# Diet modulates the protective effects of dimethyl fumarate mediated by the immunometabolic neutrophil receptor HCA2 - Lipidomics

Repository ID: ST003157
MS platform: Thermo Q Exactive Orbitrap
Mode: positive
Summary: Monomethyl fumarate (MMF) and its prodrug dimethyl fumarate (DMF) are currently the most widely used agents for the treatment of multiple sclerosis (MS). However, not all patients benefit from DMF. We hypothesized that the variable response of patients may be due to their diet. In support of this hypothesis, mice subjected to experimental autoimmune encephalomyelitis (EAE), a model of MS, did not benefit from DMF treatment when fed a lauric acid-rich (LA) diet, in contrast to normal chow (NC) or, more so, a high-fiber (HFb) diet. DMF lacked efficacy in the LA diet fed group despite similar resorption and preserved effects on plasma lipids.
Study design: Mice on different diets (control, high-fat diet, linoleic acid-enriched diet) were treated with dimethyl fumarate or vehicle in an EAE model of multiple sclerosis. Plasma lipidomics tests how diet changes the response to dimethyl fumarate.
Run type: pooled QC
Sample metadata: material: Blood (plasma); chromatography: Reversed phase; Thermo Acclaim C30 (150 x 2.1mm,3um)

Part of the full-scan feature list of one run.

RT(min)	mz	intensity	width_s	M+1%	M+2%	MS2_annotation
1.20	571.682	2.3e7	7	65	-
1.20	586.357	1.6e7	4	95	-
1.20	601.033	1.4e7	7	101	-
1.20	615.707	1.1e7	4	85	-
1.20	645.058	6.8e6	4	83	-
1.20	630.384	6.8e6	7	122	-
1.22	760.456	3.5e7	13	77	-
1.22	716.430	3.3e7	13	78	-
1.22	694.417	3.0e7	13	67	-
1.22	782.468	3.0e7	13	90	-
1.22	672.404	2.8e7	10	67	-
1.22	738.945	2.6e7	13	65	-
1.22	542.332	2.3e7	6	88	-
1.22	804.482	2.1e7	15	79	-
1.22	557.007	2.0e7	6	83	-
1.22	650.391	1.9e7	15	77	-
1.22	826.495	1.8e7	10	79	-
1.22	527.657	1.5e7	6	80	-
1.22	628.378	1.5e7	15	75	-
1.22	848.508	1.2e7	15	46	-
1.22	584.352	9.8e6	14	-	-
1.22	751.942	9.1e6	9	85	-
1.22	792.934	9.1e6	11	99	-
1.22	512.981	9.1e6	6	73	-
1.22	870.522	8.2e6	15	-	-
1.22	773.955	8.1e6	10	49	-
1.22	529.309	6.6e6	9	-	-
1.25	740.922	1.3e7	9	56	-
1.25	718.909	1.2e7	9	46	-
1.25	784.948	1.1e7	9	75	-
1.25	853.463	1.0e7	11	87	-
1.25	762.935	1.0e7	9	63	-
1.25	696.896	8.6e6	9	71	-
1.25	806.960	7.6e6	11	87	-
1.25	875.477	7.5e6	11	118	-
1.25	514.634	6.4e6	9	48	-
1.25	543.985	6.3e6	9	90	-
1.25	481.259	6.3e6	9	-	-
1.28	751.386	3.0e7	10	60	-
1.28	787.425	2.3e7	10	47	-
1.28	707.360	2.3e7	10	71	-
1.28	773.399	2.2e7	10	98	-
1.28	721.386	2.1e7	11	72	-
1.28	795.412	2.0e7	11	84	-
1.28	729.373	2.0e7	10	82	-
1.28	817.425	2.0e7	10	82	-
1.28	839.438	1.7e7	10	94	-
1.28	663.335	1.6e7	8	24	-
1.28	685.347	1.6e7	10	83	-
1.28	677.360	1.6e7	10	69	-
1.28	606.365	1.4e7	13	-	-
1.28	770.921	1.2e7	11	59	-
1.28	748.908	1.2e7	11	61	-
1.28	655.347	1.1e7	11	53	-
1.28	704.883	1.1e7	8	-	-
1.28	781.387	1.1e7	10	61	-
1.28	814.946	9.5e6	10	62	-
1.28	737.361	9.4e6	6	61	-
1.28	726.895	9.4e6	11	96	-
1.28	641.321	9.1e6	8	52	-
1.28	633.334	8.2e6	11	-	-
1.28	847.927	7.9e6	10	-	-
1.28	715.347	7.8e6	10	61	-
1.28	825.412	7.5e6	10	102	-
1.28	589.309	7.2e6	8	-	-
1.28	927.492	7.2e6	10	72	-
1.28	803.399	7.1e6	8	120	-
1.28	905.477	6.7e6	11	108	-
1.28	869.940	6.5e6	9	60	-
1.28	611.322	6.4e6	10	39	-
1.28	619.308	6.4e6	10	-	-
1.28	660.857	6.2e6	10	58	-
1.28	897.491	6.1e6	10	98	-
1.28	836.960	6.0e6	11	87	-
1.30	743.399	2.3e7	10	58	-
1.30	699.373	2.1e7	11	57	-
1.30	809.437	2.0e7	11	55	-
1.30	765.412	1.7e7	11	87	-
1.30	861.451	1.4e7	10	80	-
1.30	831.451	1.4e7	11	85	-
1.30	759.373	1.2e7	10	60	-
1.30	883.464	1.1e7	10	69	-
1.30	787.926	9.7e6	11	112	-
1.30	682.869	7.3e6	11	93	-
1.30	1347.703	6.2e6	7	-	-
1.30	1199.653	5.8e6	11	47	-
1.67	279.114	9.4e6	10	14	4
1.81	440.275	6.0e6	10	23	3	LPC 12:0, C20H42NO7P [M+H]+
2.31	518.322	1.2e7	12	29	5	LPC 18:3, C26H48NO7P [M+H]+
2.33	468.306	2.5e7	13	26	4	LPC 14:0, C22H46NO7P [M+H]+
2.44	516.303	6.3e6	11	29	-
2.47	568.337	9.9e7	11	33	7	LPC 22:6, C30H50NO7P [M+H]+
2.47	494.321	5.4e7	13	28	5
2.47	590.318	1.2e7	13	33	6
2.54	566.318	2.9e7	13	30	-
2.54	1109.648	1.6e7	13	66	-
2.54	507.245	6.9e6	11	27	-
2.57	544.337	4.1e8	11	31	6
2.57	1085.648	3.5e7	14	62	-
2.57	1087.664	2.9e7	11	56	21
